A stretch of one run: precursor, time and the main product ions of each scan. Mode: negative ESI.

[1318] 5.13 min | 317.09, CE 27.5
n,mass,Relative
1,273.14,100

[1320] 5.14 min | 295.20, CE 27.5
n,mass,Relative
1,112.99,4
2,171.14,28
3,179.10,21
4,181.09,5
5,183.16,8
6,195.16,21
7,251.20,15
8,277.18,100
9,278.21,5

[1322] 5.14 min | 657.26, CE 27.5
n,mass,Relative
1,245.03,37
2,253.13,11
3,329.02,51
4,403.06,6
5,421.15,3
6,481.23,100
7,482.25,22
8,565.23,48
9,566.25,12

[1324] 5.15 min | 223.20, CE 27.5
n,mass,Relative
1,203.01,3
2,205.14,100
3,223.20,35

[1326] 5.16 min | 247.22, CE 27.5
n,mass,Relative
1,149.20,9
2,203.15,100
3,229.05,3

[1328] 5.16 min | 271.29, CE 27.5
n,mass,Relative
1,87.88,5
2,110.99,4
3,113.01,10
4,127.07,3
5,141.01,16
6,155.18,4
7,225.16,100
8,226.24,18
9,235.15,15
10,251.26,5
11,252.29,19
12,253.16,75
13,254.21,12

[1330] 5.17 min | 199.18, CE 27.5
n,mass,Relative
1,181.06,1
2,199.12,100

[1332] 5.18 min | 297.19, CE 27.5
n,mass,Relative
1,169.16,7
2,185.03,100
3,186.10,5
4,278.61,3
5,279.23,57
6,280.17,6

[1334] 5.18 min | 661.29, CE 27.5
n,mass,Relative
1,245.09,7
2,307.07,6
3,433.23,100
4,434.19,19
5,489.14,9
6,507.19,22
7,508.35,6
8,569.19,12
9,570.31,3

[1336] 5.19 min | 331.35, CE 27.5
n,mass,Relative
1,313.37,100
2,314.30,17
3,331.31,4

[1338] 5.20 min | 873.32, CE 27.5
n,mass,Relative
1,726.61,100
2,741.65,4
3,752.62,16
4,811.58,5

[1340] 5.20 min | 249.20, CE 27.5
n,mass,Relative
1,151.17,6
2,204.23,3
3,205.19,100
4,231.20,16

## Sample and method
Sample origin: Rattus norvegicus
Instrument: Thermo Q Exactive Orbitrap
Preparation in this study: Brain hemisphere flash frozen in liquid nitrogen; reversed phase ACE Excel 2 C18-PFP column (100 x 2.1 mm, 2 um); Thermo Q Exactive Orbitrap, positive and negative modes.
Run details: method: negative mode, reversed phase C18-PFP; material: brain tissue; chromatography: Reversed phase; ACE Excel 2 C18-PFP (100 x 2.1mm, 2um)
Dataset: Cocaine administration and withdrawal
Accession: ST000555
